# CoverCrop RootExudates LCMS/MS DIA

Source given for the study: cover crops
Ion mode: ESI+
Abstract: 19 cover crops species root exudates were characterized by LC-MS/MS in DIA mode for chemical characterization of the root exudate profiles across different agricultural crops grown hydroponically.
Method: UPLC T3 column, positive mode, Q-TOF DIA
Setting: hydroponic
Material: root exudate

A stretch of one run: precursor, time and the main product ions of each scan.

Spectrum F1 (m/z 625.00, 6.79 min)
{84.9599, 32}
{149.0235, 17}
{201.0465, 28}
{207.0318, 14}
{207.0656, 12}
{248.1433, 34}
{249.1457, 11}
{252.1746, 15}
{254.1903, 27}
{256.2063, 14}
{258.2221, 14}
{260.2371, 12}
{265.1066, 35}
{266.1906, 29}
{268.2055, 29}
{270.2215, 24}
{272.2372, 88}
{273.2410, 17}
{279.0938, 28}
{280.2058, 20}
{282.2213, 14}
{284.2369, 57}
{286.2531, 16}
{329.1360, 53}
{335.2188, 12}
{447.2920, 34}
{511.1571, 100}
{512.1599, 22}

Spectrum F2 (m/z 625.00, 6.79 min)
{84.9597, 30}
{149.0239, 16}
{201.0460, 19}
{207.0324, 18}
{207.0661, 12}
{248.1431, 24}
{252.1750, 11}
{254.1900, 23}
{256.2054, 11}
{258.2213, 11}
{265.1068, 37}
{266.1904, 26}
{268.2057, 20}
{270.2215, 21}
{272.2369, 70}
{273.2402, 13}
{279.0929, 21}
{280.2050, 15}
{282.2209, 14}
{284.2368, 48}
{285.2405, 10}
{286.2516, 12}
{313.1054, 11}
{329.1357, 50}
{335.2176, 10}
{447.2917, 22}
{511.1566, 100}
{512.1605, 24}

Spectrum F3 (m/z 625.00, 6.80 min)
{84.9596, 26}
{105.0338, 11}
{149.0231, 15}
{201.0466, 22}
{207.0324, 20}
{207.0650, 12}
{248.1442, 16}
{252.1749, 12}
{254.1902, 22}
{256.2056, 12}
{258.2211, 10}
{260.2376, 9}
{265.1066, 32}
{266.1905, 25}
{268.2062, 19}
{270.2213, 18}
{272.2372, 67}
{273.2404, 12}
{279.0926, 20}
{280.2062, 15}
{282.2218, 13}
{284.2369, 42}
{286.2523, 11}
{313.1043, 14}
{329.1356, 51}
{447.2910, 17}
{511.1567, 100}
{512.1605, 23}

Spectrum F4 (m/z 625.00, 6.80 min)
{84.9599, 32}
{105.0334, 15}
{128.0627, 10}
{149.0237, 15}
{201.0466, 24}
{207.0326, 24}
{207.0648, 11}
{248.1430, 13}
{252.1741, 13}
{254.1898, 24}
{256.2051, 17}
{258.2207, 11}
{265.1070, 34}
{266.1901, 31}
{268.2055, 22}
{270.2205, 21}
{272.2369, 77}
{273.2407, 14}
{279.0934, 25}
{280.2057, 18}
{282.2216, 18}
{284.2369, 51}
{286.2517, 13}
{313.1046, 20}
{329.1353, 59}
{447.2904, 12}
{511.1563, 100}
{512.1598, 23}

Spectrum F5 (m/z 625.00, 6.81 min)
{84.9599, 40}
{105.0331, 18}
{149.0237, 17}
{201.0465, 33}
{207.0321, 32}
{252.1743, 16}
{254.1903, 37}
{256.2057, 26}
{258.2210, 15}
{260.2370, 15}
{265.1072, 33}
{266.1901, 38}
{268.2056, 30}
{270.2213, 25}
{272.2369, 100}
{273.2407, 19}
{279.0938, 34}
{280.2061, 26}
{282.2207, 22}
{284.2374, 70}
{286.2522, 16}
{313.1055, 27}
{329.1358, 77}
{330.1395, 14}
{335.2187, 16}
{447.2916, 14}
{511.1563, 100}
{512.1608, 25}

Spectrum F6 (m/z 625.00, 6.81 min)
{84.9599, 43}
{105.0343, 17}
{201.0461, 31}
{207.0327, 31}
{234.1281, 16}
{252.1747, 15}
{254.1901, 37}
{256.2053, 29}
{258.2217, 19}
{260.2373, 15}
{265.1077, 27}
{266.1903, 39}
{268.2060, 30}
{270.2215, 23}
{272.2372, 100}
{273.2409, 20}
{279.0937, 34}
{280.2051, 25}
{282.2215, 24}
{284.2372, 75}
{285.2413, 15}
{286.2536, 18}
{313.1053, 23}
{329.1357, 80}
{330.1398, 13}
{335.2187, 15}
{511.1571, 84}
{512.1606, 22}

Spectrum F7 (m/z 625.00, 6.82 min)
{84.9598, 46}
{149.0233, 14}
{201.0464, 34}
{207.0329, 29}
{207.0657, 14}
{234.1280, 19}
{252.1744, 16}
{254.1904, 38}
{256.2059, 36}
{258.2217, 21}
{260.2367, 16}
{265.1075, 27}
{266.1905, 40}
{268.2053, 35}
{270.2224, 27}
{272.2371, 100}
{273.2391, 18}
{279.0937, 38}
{280.2061, 28}
{282.2216, 28}
{284.2373, 81}
{285.2410, 16}
{286.2528, 23}
{313.1039, 15}
{329.1360, 77}
{335.2193, 17}
{511.1569, 78}
{512.1599, 19}

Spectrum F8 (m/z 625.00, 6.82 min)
{84.9600, 46}
{149.0232, 15}
{201.0470, 34}
{207.0328, 25}
{207.0663, 18}
{234.1281, 19}
{252.1751, 17}
{254.1904, 34}
{256.2054, 37}
{258.2216, 23}
{265.1073, 26}
{266.1905, 38}
{268.2058, 38}
{270.2229, 31}
{272.2373, 100}
{273.2405, 19}
{279.0934, 36}
{280.2062, 29}
{282.2210, 28}
{284.2371, 84}
{285.2404, 16}
{286.2526, 22}
{301.0757, 13}
{329.1361, 66}
{335.2193, 20}
{447.2375, 14}
{511.1577, 94}
{512.1605, 21}

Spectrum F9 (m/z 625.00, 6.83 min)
{84.9597, 48}
{149.0242, 18}
{201.0468, 37}
{207.0322, 21}
{207.0655, 22}
{234.1280, 16}
{252.1743, 16}
{254.1906, 36}
{256.2063, 32}
{258.2214, 20}
{260.2374, 16}
{265.1077, 33}
{266.1902, 39}
{268.2058, 37}
{270.2218, 25}
{272.2372, 100}
{273.2404, 19}
{279.0938, 37}
{280.2054, 31}
{282.2219, 28}
{284.2373, 85}
{285.2406, 16}
{286.2519, 21}
{329.1360, 46}
{335.2188, 17}
{367.1736, 19}
{511.1568, 98}
{512.1603, 23}

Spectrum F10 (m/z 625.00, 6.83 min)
{84.9598, 44}
{97.9689, 11}
{149.0239, 18}
{201.0470, 36}
{207.0321, 13}
{207.0653, 22}
{252.1747, 13}
{254.1904, 33}
{256.2054, 26}
{258.2210, 18}
{260.2368, 15}
{265.1067, 28}
{266.1905, 38}
{268.2055, 34}
{270.2208, 24}
{272.2373, 91}
{273.2398, 17}
{279.0940, 36}
{280.2057, 27}
{282.2213, 25}
{284.2369, 76}
{285.2407, 14}
{286.2515, 19}
{329.1352, 26}
{335.2180, 15}
{367.1716, 15}
{511.1568, 100}
{512.1605, 26}

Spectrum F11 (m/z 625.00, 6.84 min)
{84.9597, 43}
{149.0235, 16}
{201.0467, 43}
{207.0656, 22}
{252.1743, 12}
{254.1901, 34}
{256.2055, 22}
{258.2209, 16}
{260.2371, 17}
{265.1063, 29}
{266.1905, 44}
{268.2055, 40}
{270.2217, 28}
{272.2372, 90}
{273.2405, 18}
{279.0935, 44}
{280.2065, 29}
{282.2209, 23}
{284.2373, 84}
{285.2406, 16}
{286.2530, 17}
{296.2367, 11}
{301.0750, 14}
{329.1359, 16}
{335.2199, 17}
{367.1733, 18}
{511.1571, 100}
{512.1609, 26}

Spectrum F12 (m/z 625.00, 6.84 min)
{84.9599, 45}
{149.0240, 14}
{201.0464, 53}
{207.0650, 20}
{250.1600, 11}
{252.1757, 13}
{254.1906, 36}
{256.2054, 23}
{258.2225, 17}
{260.2379, 18}
{265.1074, 25}
{266.1902, 49}
{268.2062, 42}
{270.2209, 28}
{272.2376, 100}
{273.2411, 19}
{274.2530, 12}
{279.0935, 56}
{280.2055, 27}
{282.2213, 19}
{284.2370, 82}
{285.2410, 16}
{286.2527, 21}
{301.0766, 17}
{335.2194, 18}
{367.1732, 17}
{511.1573, 93}
{512.1613, 22}

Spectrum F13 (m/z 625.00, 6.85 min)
{84.9598, 41}
{149.0230, 12}
{201.0464, 60}
{207.0651, 18}
{252.1741, 15}
{254.1902, 35}
{256.2050, 22}
{258.2220, 14}
{260.2377, 19}
{265.1073, 18}
{266.1903, 52}
{268.2064, 41}
{270.2213, 27}
{272.2372, 100}
{273.2408, 20}
{274.2715, 33}
{279.0934, 61}
{280.2045, 24}
{282.2210, 19}
{284.2371, 82}
{285.2404, 17}
{286.2523, 20}
{296.2364, 11}
{301.0758, 22}
{335.2187, 18}
{367.1727, 13}
{511.1567, 69}
{512.1606, 15}

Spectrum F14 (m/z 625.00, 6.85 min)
{84.9602, 43}
{201.0466, 58}
{207.0657, 14}
{242.1900, 11}
{250.1597, 12}
{252.1758, 16}
{254.1903, 30}
{256.2062, 25}
{258.2220, 18}
{260.2379, 16}
{265.1082, 16}
{266.1902, 51}
{268.2058, 34}
{270.2218, 25}
{272.2377, 94}
{273.2400, 17}
{274.2738, 100}
{275.2787, 18}
{279.0938, 62}
{280.2059, 25}
{282.2211, 17}
{284.2376, 82}
{285.2412, 14}
{286.2529, 23}
{301.0759, 22}
{335.2188, 17}
{511.1571, 51}
{512.1617, 11}

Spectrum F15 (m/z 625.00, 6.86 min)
{84.9600, 16}
{201.0463, 22}
{207.0659, 5}
{242.1897, 5}
{252.1750, 6}
{254.1902, 9}
{256.2061, 11}
{256.2638, 11}
{258.2211, 7}
{260.2372, 5}
{265.1081, 5}
{266.1903, 16}
{268.2058, 12}
{270.2214, 9}
{272.2374, 35}
{273.2414, 7}
{274.2739, 100}
{275.2767, 17}
{279.0933, 23}
{280.2059, 10}
{282.2219, 7}
{284.2370, 27}
{285.2411, 6}
{286.2520, 10}
{296.2372, 5}
{301.0747, 7}
{335.2199, 6}
{511.1570, 16}

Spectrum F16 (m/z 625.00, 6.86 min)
{84.9599, 9}
{88.0759, 5}
{106.0866, 5}
{201.0461, 10}
{254.1905, 5}
{256.2058, 6}
{256.2634, 12}
{266.1906, 8}
{268.2056, 7}
{270.2222, 5}
{272.2368, 19}
{274.2740, 100}
{275.2771, 18}
{279.0934, 11}
{280.2070, 5}
{282.2213, 4}
{284.2372, 16}
{286.2527, 7}
{511.1567, 9}

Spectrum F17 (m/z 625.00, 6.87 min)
{84.9598, 7}
{88.0755, 5}
{106.0860, 4}
{149.0232, 5}
{201.0461, 7}
{207.0660, 5}
{256.2635, 12}
{266.1904, 5}
{268.2059, 5}
{272.2372, 15}
{274.2740, 100}
{275.2772, 18}
{279.0932, 6}
{284.2369, 11}
{286.2525, 6}
{453.1144, 4}
{511.1575, 8}

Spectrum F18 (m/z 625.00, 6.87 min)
{84.9601, 6}
{88.0758, 5}
{149.0232, 8}
{201.0466, 6}
{207.0655, 6}
{256.2638, 12}
{266.1904, 4}
{268.2065, 4}
{272.2377, 15}
{274.2741, 100}
{275.2776, 18}
{279.0941, 5}
{284.2370, 11}
{286.2520, 7}
{453.1139, 10}
{511.1580, 8}

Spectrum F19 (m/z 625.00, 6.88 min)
{84.9598, 7}
{88.0760, 5}
{106.0860, 5}
{149.0232, 15}
{189.0549, 4}
{201.0467, 6}
{207.0655, 11}
{254.1896, 4}
{256.2638, 12}
{265.1078, 6}
{266.1908, 5}
{268.2059, 5}
{270.2214, 4}
{272.2373, 20}
{274.2741, 100}
{275.2778, 18}
{279.0932, 5}
{284.2372, 14}
{286.2524, 8}
{297.0393, 7}
{355.0813, 6}
{413.1234, 5}
{453.1146, 20}
{454.1176, 5}
{475.0967, 5}
{511.1573, 9}

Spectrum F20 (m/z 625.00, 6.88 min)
{84.9599, 10}
{149.0235, 31}
{189.0550, 9}
{201.0463, 9}
{207.0654, 22}
{230.2476, 7}
{254.1907, 7}
{256.2639, 11}
{265.1073, 10}
{266.1898, 7}
{268.2060, 8}
{270.2216, 6}
{272.2375, 27}
{273.2406, 5}
{274.2741, 100}
{275.2778, 18}
{279.0947, 10}
{280.2059, 6}
{284.2376, 19}
{286.2528, 11}
{297.0392, 16}
{355.0810, 14}
{413.1231, 10}
{453.1147, 43}
{454.1181, 10}
{469.0807, 7}
{475.0976, 10}
{511.1561, 10}

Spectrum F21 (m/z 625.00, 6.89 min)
{84.9598, 16}
{121.0287, 9}
{149.0235, 61}
{189.0554, 18}
{201.0465, 15}
{207.0655, 41}
{230.2482, 22}
{254.1909, 11}
{256.2637, 11}
{265.1075, 16}
{266.1912, 10}
{268.2067, 12}
{270.2222, 11}
{272.2375, 44}
{274.2742, 100}
{275.2775, 16}
{279.0941, 14}
{280.2056, 8}
{284.2373, 33}
{286.2530, 17}
{297.0394, 30}
{355.0811, 28}
{413.1229, 20}
{453.1148, 89}
{454.1182, 19}
{469.0805, 14}
{475.0971, 19}
{511.1570, 10}

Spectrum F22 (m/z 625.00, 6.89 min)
{84.9599, 18}
{149.0235, 70}
{189.0548, 18}
{201.0466, 16}
{207.0652, 46}
{230.2485, 32}
{236.1434, 12}
{254.1895, 10}
{265.1078, 17}
{266.1893, 12}
{268.2064, 13}
{270.2210, 10}
{272.2374, 47}
{274.2740, 58}
{275.2762, 9}
{279.0936, 16}
{280.2058, 9}
{282.2220, 9}
{284.2373, 34}
{286.2523, 14}
{297.0389, 33}
{329.1360, 12}
{355.0806, 30}
{413.1230, 21}
{453.1148, 100}
{454.1182, 23}
{469.0806, 17}
{475.0966, 24}

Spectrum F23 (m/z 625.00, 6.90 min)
{84.9602, 20}
{121.0289, 10}
{149.0235, 67}
{189.0556, 18}
{201.0467, 15}
{207.0654, 45}
{230.2479, 35}
{236.1434, 18}
{254.1910, 11}
{265.1078, 16}
{266.1903, 12}
{268.2058, 14}
{270.2210, 12}
{272.2369, 48}
{274.2729, 33}
{279.0933, 17}
{280.2058, 13}
{282.2210, 11}
{284.2365, 37}
{286.2523, 14}
{297.0397, 32}
{329.1359, 19}
{355.0802, 31}
{413.1229, 23}
{453.1148, 100}
{454.1175, 21}
{469.0800, 14}
{475.0968, 23}

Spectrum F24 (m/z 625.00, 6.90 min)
{84.9600, 28}
{149.0235, 74}
{189.0551, 18}
{201.0467, 22}
{207.0654, 47}
{230.2480, 40}
{236.1431, 32}
{254.1897, 14}
{265.1069, 15}
{266.1908, 19}
{268.2057, 19}
{270.2218, 15}
{272.2370, 65}
{273.2413, 14}
{274.2724, 29}
{279.0931, 25}
{280.2054, 18}
{282.2216, 18}
{284.2372, 53}
{286.2521, 17}
{297.0390, 32}
{329.1359, 33}
{355.0803, 30}
{413.1222, 22}
{453.1143, 100}
{454.1168, 21}
{469.0800, 18}
{475.0970, 25}

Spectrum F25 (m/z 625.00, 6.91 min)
{84.9603, 47}
{149.0234, 74}
{201.0465, 35}
{207.0650, 50}
{221.1192, 18}
{230.2482, 39}
{236.1431, 53}
{254.1897, 22}
{260.2382, 19}
{265.1079, 19}
{266.1906, 26}
{268.2050, 29}
{270.2220, 23}
{272.2375, 100}
{273.2407, 20}
{274.2726, 28}
{279.0934, 37}
{280.2062, 28}
{282.2214, 31}
{284.2370, 79}
{286.2522, 29}
{297.0391, 30}
{329.1360, 47}
{355.0814, 29}
{413.1232, 22}
{453.1153, 91}
{454.1183, 19}
{475.0978, 22}

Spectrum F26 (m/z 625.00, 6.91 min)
{84.9599, 44}
{149.0232, 51}
{201.0468, 36}
{207.0655, 35}
{221.1184, 18}
{230.2480, 20}
{236.1436, 53}
{254.1904, 23}
{265.1078, 15}
{266.1902, 29}
{268.2059, 32}
{270.2217, 25}
{272.2372, 100}
{273.2407, 18}
{274.2728, 23}
{279.0936, 39}
{280.2056, 26}
{282.2218, 31}
{284.2369, 83}
{285.2409, 17}
{286.2522, 33}
{297.0392, 21}
{329.1361, 38}
{335.2188, 16}
{355.0814, 20}
{355.1877, 18}
{453.1139, 59}
{511.1589, 22}

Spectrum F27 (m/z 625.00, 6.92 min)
{84.9599, 45}
{149.0234, 48}
{201.0468, 35}
{207.0659, 34}
{221.1189, 18}
{236.1439, 46}
{254.1905, 29}
{256.2061, 16}
{266.1906, 29}
{268.2058, 38}
{270.2215, 24}
{272.2376, 100}
{273.2408, 19}
{274.2539, 20}
{279.0939, 38}
{280.2055, 28}
{282.2220, 25}
{284.2372, 82}
{286.2529, 40}
{297.0403, 16}
{327.1425, 29}
{329.1360, 27}
{355.0809, 18}
{355.1883, 20}
{444.2340, 16}
{453.1154, 56}
{475.0981, 15}
{511.1565, 21}

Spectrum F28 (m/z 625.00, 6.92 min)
{84.9600, 49}
{149.0236, 61}
{201.0465, 40}
{207.0652, 38}
{221.1193, 18}
{236.1436, 37}
{254.1907, 29}
{256.2066, 23}
{266.1901, 31}
{268.2058, 40}
{270.2216, 28}
{272.2376, 100}
{273.2405, 17}
{274.2513, 19}
{279.0933, 41}
{280.2061, 32}
{282.2218, 25}
{284.2372, 88}
{285.2403, 18}
{286.2525, 42}
{297.0398, 21}
{327.1408, 41}
{329.1353, 21}
{355.0818, 18}
{355.1888, 25}
{453.1152, 71}
{475.0966, 17}
{511.1582, 19}

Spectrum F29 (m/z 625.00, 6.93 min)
{84.9602, 46}
{149.0236, 75}
{201.0466, 38}
{207.0654, 42}
{236.1431, 28}
{254.1901, 30}
{256.2065, 27}
{258.2220, 20}
{266.1903, 33}
{268.2059, 46}
{270.2212, 25}
{272.2375, 100}
{273.2402, 21}
{274.2553, 28}
{279.0940, 39}
{280.2065, 40}
{282.2216, 24}
{284.2372, 83}
{286.2528, 43}
{297.0393, 26}
{327.1417, 55}
{329.1366, 20}
{355.0804, 23}
{355.1873, 23}
{413.1239, 17}
{453.1150, 90}
{454.1184, 20}
{475.0967, 22}

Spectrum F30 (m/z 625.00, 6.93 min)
{84.9597, 45}
{149.0233, 79}
{189.0543, 20}
{201.0463, 37}
{207.0651, 47}
{236.1436, 26}
{254.1906, 28}
{256.2055, 33}
{258.2223, 26}
{266.1902, 31}
{268.2055, 48}
{270.2221, 24}
{272.2373, 100}
{273.2412, 20}
{274.2533, 23}
{279.0931, 39}
{280.2054, 37}
{282.2199, 23}
{284.2369, 84}
{286.2523, 43}
{297.0392, 31}
{327.1411, 52}
{329.1362, 24}
{355.0807, 28}
{413.1237, 21}
{453.1149, 100}
{454.1179, 24}
{475.0971, 24}

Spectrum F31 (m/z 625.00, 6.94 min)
{84.9598, 47}
{149.0232, 73}
{201.0467, 37}
{207.0654, 43}
{236.1427, 19}
{254.1902, 27}
{256.2063, 37}
{258.2213, 34}
{265.1079, 17}
{266.1905, 34}
{268.2059, 44}
{270.2211, 23}
{272.2371, 100}
{273.2399, 17}
{274.2535, 20}
{279.0924, 36}
{280.2061, 38}
{282.2211, 24}
{284.2368, 84}
{285.2408, 16}
{286.2522, 45}
{297.0388, 27}
{327.1408, 37}
{329.1358, 30}
{355.0808, 25}
{453.1141, 89}
{454.1181, 21}
{475.0961, 22}

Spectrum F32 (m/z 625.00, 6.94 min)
{84.9601, 53}
{149.0235, 62}
{201.0467, 48}
{207.0656, 36}
{236.1436, 22}
{252.1749, 18}
{254.1911, 29}
{256.2059, 37}
{258.2215, 35}
{266.1902, 31}
{268.2061, 46}
{270.2207, 25}
{272.2376, 100}
{273.2399, 20}
{279.0943, 43}
{280.2063, 42}
{282.2214, 26}
{284.2374, 93}
{285.2404, 18}
{286.2524, 52}
{296.2368, 18}
{297.0405, 23}
{327.1407, 24}
{329.1363, 38}
{355.0813, 21}
{453.1152, 79}
{469.2515, 17}
{475.0965, 18}

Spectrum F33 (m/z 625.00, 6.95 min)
{84.9604, 58}
{149.0239, 46}
{201.0471, 43}
{207.0663, 31}
{221.1201, 18}
{236.1434, 27}
{254.1909, 29}
{256.2066, 32}
{258.2210, 33}
{266.1912, 32}
{268.2061, 46}
{270.2219, 23}
{272.2375, 100}
{273.2402, 19}
{279.0940, 42}
{280.2061, 36}
{282.2216, 27}
{284.2374, 94}
{285.2409, 18}
{286.2527, 53}
{296.2367, 17}
{297.0400, 20}
{327.1414, 17}
{329.1367, 39}
{335.2203, 17}
{355.0819, 18}
{453.1150, 63}
{469.2491, 18}

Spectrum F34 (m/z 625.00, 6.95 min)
{84.9600, 53}
{149.0239, 43}
{201.0466, 37}
{207.0653, 22}
{221.1194, 16}
{236.1441, 31}
{242.2485, 16}
{252.1750, 17}
{254.1905, 26}
{256.2058, 25}
{258.2211, 31}
{266.1911, 31}
{268.2065, 41}
{270.2220, 25}
{272.2373, 100}
{279.0942, 44}
{280.2063, 36}
{282.2216, 26}
{284.2372, 91}
{285.2406, 17}
{286.2528, 60}
{290.2685, 17}
{296.2379, 20}
{298.2527, 16}
{329.1361, 33}
{335.2188, 18}
{453.1157, 51}
{469.2493, 18}

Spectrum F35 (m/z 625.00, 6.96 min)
{84.9600, 51}
{149.0239, 43}
{201.0465, 39}
{207.0657, 25}
{221.1187, 16}
{225.1966, 16}
{236.1434, 29}
{252.1742, 26}
{254.1904, 29}
{256.2060, 20}
{258.2213, 30}
{266.1905, 30}
{268.2064, 46}
{270.2221, 22}
{272.2375, 100}
{273.2408, 18}
{279.0942, 41}
{280.2067, 35}
{282.2215, 30}
{284.2371, 89}
{285.2415, 15}
{286.2529, 58}
{296.2363, 19}
{298.2527, 18}
{329.1361, 22}
{335.2188, 16}
{453.1154, 48}
{469.2511, 17}

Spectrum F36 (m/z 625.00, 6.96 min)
{84.9599, 54}
{100.1125, 22}
{149.0234, 44}
{201.0472, 47}
{207.0656, 26}
{225.1960, 44}
{236.1431, 30}
{252.1746, 31}
{254.1914, 30}
{256.2056, 16}
{258.2227, 38}
{266.1896, 33}
{268.2054, 49}
{270.2213, 26}
{272.2371, 100}
{273.2409, 19}
{274.2547, 16}
{279.0931, 47}
{280.2062, 34}
{282.2214, 31}
{284.2373, 97}
{285.2407, 17}
{286.2526, 66}
{296.2376, 19}
{298.2529, 20}
{335.2191, 20}
{453.1150, 51}
{469.2486, 18}

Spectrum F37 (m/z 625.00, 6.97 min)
{84.0816, 39}
{84.9599, 54}
{100.1125, 43}
{143.1184, 30}
{149.0233, 34}
{201.0466, 41}
{207.0654, 20}
{225.1965, 100}
{236.1435, 24}
{252.1747, 31}
{254.1900, 26}
{258.2221, 33}
{266.1902, 35}
{268.2060, 53}
{270.2218, 23}
{272.2375, 98}
{273.2416, 19}
{279.0943, 41}
{280.2059, 35}
{282.2219, 32}
{284.2375, 94}
{285.2413, 19}
{286.2527, 61}
{296.2378, 19}
{298.2528, 21}
{335.2196, 19}
{453.1154, 39}
{469.2493, 19}

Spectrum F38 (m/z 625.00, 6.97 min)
{83.0856, 13}
{84.0812, 39}
{84.9598, 29}
{100.1125, 41}
{130.0860, 10}
{143.1179, 30}
{149.0240, 14}
{201.0470, 27}
{222.1269, 12}
{225.1963, 100}
{226.1994, 15}
{247.1775, 12}
{252.1745, 18}
{254.1911, 17}
{258.2228, 17}
{266.1906, 18}
{268.2059, 37}
{270.2211, 14}
{272.2373, 48}
{273.2402, 10}
{274.2537, 10}
{279.0932, 25}
{280.2053, 20}
{282.2207, 16}
{284.2368, 46}
{285.2407, 10}
{286.2525, 30}
{453.1156, 13}

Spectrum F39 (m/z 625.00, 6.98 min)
{83.0859, 11}
{84.0814, 36}
{84.9600, 19}
{100.1124, 41}
{130.0862, 9}
{143.1181, 31}
{201.0470, 16}
{222.1285, 9}
{225.1965, 100}
{226.1997, 14}
{236.1454, 7}
{247.1785, 14}
{252.1752, 11}
{254.1904, 12}
{258.2222, 9}
{266.1905, 12}
{266.2483, 8}
{268.2061, 27}
{270.2220, 11}
{272.2372, 32}
{279.0931, 15}
{280.2061, 14}
{282.2213, 11}
{284.2375, 33}
{286.2528, 19}
{329.2787, 7}
{335.2197, 8}
{466.2459, 8}

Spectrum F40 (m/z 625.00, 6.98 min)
{83.0856, 11}
{84.0811, 29}
{84.9599, 17}
{100.1122, 39}
{130.0861, 8}
{143.1180, 31}
{201.0468, 13}
{222.1279, 9}
{225.1962, 100}
{226.1996, 14}
{247.1781, 14}
{252.1743, 8}
{254.1903, 10}
{258.2213, 6}
{266.1907, 11}
{266.2470, 6}
{268.2062, 25}
{270.2209, 9}
{272.2374, 29}
{279.0938, 14}
{280.2056, 11}
{282.2216, 9}
{284.2369, 28}
{285.2411, 6}
{286.2531, 18}
{296.2369, 6}
{329.2802, 7}
{466.2455, 8}

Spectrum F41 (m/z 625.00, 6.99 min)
{83.0856, 12}
{84.0814, 22}
{84.9598, 16}
{100.1123, 40}
{130.0864, 5}
{143.1178, 31}
{201.0460, 14}
{222.1269, 8}
{225.1962, 100}
{226.1995, 15}
{247.1780, 12}
{252.1743, 6}
{254.1899, 11}
{266.1898, 10}
{266.2475, 5}
{268.2060, 26}
{270.2202, 9}
{272.2373, 27}
{279.0933, 15}
{280.2061, 11}
{282.2219, 8}
{284.2365, 28}
{285.2405, 6}
{286.2524, 17}
{298.2531, 6}
{329.2801, 5}
{335.2182, 6}
{466.2447, 6}

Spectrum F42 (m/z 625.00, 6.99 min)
{83.0856, 12}
{84.0817, 17}
{84.9601, 19}
{100.1124, 41}
{143.1181, 30}
{201.0468, 15}
{222.1274, 9}
{225.1964, 100}
{226.1999, 15}
{247.1782, 13}
{252.1754, 7}
{254.1906, 15}
{266.1910, 14}
{268.2063, 27}
{270.2219, 10}
{272.2377, 37}
{279.0943, 20}
{280.2057, 12}
{282.2211, 9}
{284.2370, 33}
{285.2412, 7}
{286.2525, 20}
{296.2379, 7}
{298.2524, 7}
{301.0757, 6}
{335.2188, 7}
{373.2005, 7}
{491.2636, 7}

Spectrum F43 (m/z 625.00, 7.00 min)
{83.0856, 13}
{84.0817, 12}
{84.9599, 28}
{100.1126, 40}
{143.1181, 29}
{201.0471, 25}
{222.1269, 9}
{225.1964, 100}
{226.1998, 14}
{247.1771, 12}
{252.1747, 11}
{254.1905, 20}
{266.1901, 20}
{268.2062, 32}
{270.2211, 13}
{272.2379, 45}
{274.2541, 9}
{279.0937, 25}
{280.2068, 18}
{282.2204, 12}
{284.2371, 48}
{286.2527, 30}
{296.2369, 9}
{298.2538, 10}
{301.0759, 9}
{333.1999, 10}
{335.2201, 10}
{373.1977, 9}

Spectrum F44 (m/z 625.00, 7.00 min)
{84.9597, 47}
{100.1122, 43}
{143.1181, 29}
{198.2216, 20}
{201.0464, 36}
{222.1283, 15}
{225.1965, 100}
{226.1999, 14}
{252.1743, 17}
{254.1911, 27}
{258.2416, 15}
{266.1900, 32}
{268.2061, 47}
{270.2205, 22}
{272.2375, 71}
{274.2530, 18}
{279.0935, 34}
{280.2061, 31}
{282.2219, 23}
{284.2373, 76}
{285.2390, 14}
{286.2523, 50}
{296.2365, 15}
{298.2530, 19}
{335.2180, 16}
{341.1928, 23}
{373.1989, 17}
{491.2636, 14}

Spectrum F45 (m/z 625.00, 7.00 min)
{84.9600, 65}
{100.1124, 30}
{143.1178, 23}
{198.2219, 30}
{201.0464, 46}
{225.1962, 72}
{252.1747, 30}
{254.1913, 38}
{254.2478, 19}
{256.2056, 19}
{258.2429, 22}
{266.1900, 43}
{268.2053, 54}
{270.2213, 34}
{272.2378, 98}
{274.2551, 31}
{279.0935, 50}
{280.2059, 38}
{282.2219, 32}
{284.2370, 100}
{285.2405, 20}
{286.2523, 73}
{296.2379, 22}
{298.2535, 29}
{335.2190, 24}
{341.1940, 55}
{373.1985, 19}
{491.2613, 18}

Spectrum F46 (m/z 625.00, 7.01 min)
{84.9600, 60}
{198.2215, 29}
{201.0463, 49}
{225.1972, 32}
{252.1750, 35}
{254.1909, 32}
{254.2484, 23}
{256.2056, 16}
{258.2430, 19}
{260.2370, 15}
{266.1906, 40}
{268.2063, 49}
{270.2233, 34}
{272.2383, 92}
{273.2411, 17}
{274.2538, 30}
{279.0937, 52}
{280.2065, 36}
{282.2219, 37}
{284.2376, 100}
{285.2422, 21}
{286.2529, 71}
{296.2372, 19}
{298.2527, 23}
{335.2185, 24}
{341.1938, 73}
{425.1780, 16}
{491.2640, 23}

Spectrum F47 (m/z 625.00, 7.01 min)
{84.9601, 63}
{198.2215, 20}
{201.0469, 53}
{237.1460, 16}
{252.1753, 44}
{254.1899, 29}
{254.2482, 22}
{256.2065, 20}
{260.2370, 16}
{266.1896, 37}
{268.2060, 50}
{270.2230, 38}
{272.2379, 89}
{273.2410, 19}
{274.2523, 26}
{279.0931, 60}
{280.2055, 38}
{282.2215, 42}
{284.2366, 100}
{285.2412, 20}
{286.2533, 92}
{296.2375, 23}
{298.2524, 27}
{301.0755, 16}
{335.2192, 27}
{341.1930, 85}
{425.1780, 18}
{491.2639, 23}

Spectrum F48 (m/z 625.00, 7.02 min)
{84.9600, 72}
{97.9687, 17}
{100.0764, 18}
{116.0700, 21}
{201.0469, 50}
{252.1753, 57}
{254.1914, 30}
{254.2482, 19}
{260.2374, 19}
{262.1603, 17}
{266.1914, 44}
{268.2062, 50}
{270.2194, 21}
{270.2384, 39}
{272.2383, 96}
{273.2418, 19}
{274.2537, 30}
{279.0946, 55}
{280.2065, 48}
{282.2220, 54}
{284.2374, 100}
{285.2396, 19}
{286.2538, 98}
{296.2372, 22}
{298.2525, 30}
{335.2189, 29}
{341.1933, 85}
{491.2632, 25}

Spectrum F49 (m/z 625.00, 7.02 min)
{84.9599, 56}
{91.0549, 12}
{116.0709, 58}
{201.0468, 38}
{252.1754, 52}
{254.1902, 21}
{256.2064, 13}
{260.2378, 12}
{266.1905, 33}
{268.2063, 41}
{270.2399, 100}
{271.2446, 19}
{272.2379, 73}
{274.2539, 19}
{278.1897, 13}
{279.0946, 43}
{280.2067, 29}
{282.2218, 39}
{284.2371, 77}
{285.2419, 15}
{286.2532, 79}
{287.2548, 13}
{296.2394, 18}
{298.2540, 26}
{330.2647, 44}
{335.2200, 20}
{341.1933, 50}
{491.2658, 19}

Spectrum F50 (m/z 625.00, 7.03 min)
{84.9599, 21}
{91.0550, 7}
{116.0708, 64}
{201.0464, 17}
{252.1747, 20}
{254.1901, 9}
{266.1900, 16}
{268.2058, 17}
{270.2420, 100}
{271.2449, 16}
{272.2384, 31}
{274.2549, 7}
{279.0939, 19}
{280.2057, 15}
{282.2217, 15}
{284.2372, 30}
{285.2416, 5}
{286.2530, 32}
{287.2570, 7}
{296.2369, 7}
{298.2534, 9}
{330.2645, 46}
{331.2679, 9}
{335.2184, 8}
{341.1936, 14}
{429.1876, 6}
{488.2576, 7}
{491.2657, 8}

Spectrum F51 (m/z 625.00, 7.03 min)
{84.9600, 12}
{116.0707, 63}
{117.0729, 4}
{201.0462, 10}
{252.1754, 10}
{254.1908, 6}
{266.1908, 8}
{268.2067, 10}
{270.2424, 100}
{271.2457, 17}
{272.2388, 18}
{279.0938, 11}
{280.2068, 9}
{282.2216, 7}
{284.2374, 17}
{286.2530, 17}
{296.2372, 4}
{298.2531, 6}
{330.2641, 48}
{331.2672, 9}
{335.2186, 5}
{341.1936, 4}
{429.1888, 6}
{488.2579, 5}
{491.2653, 5}
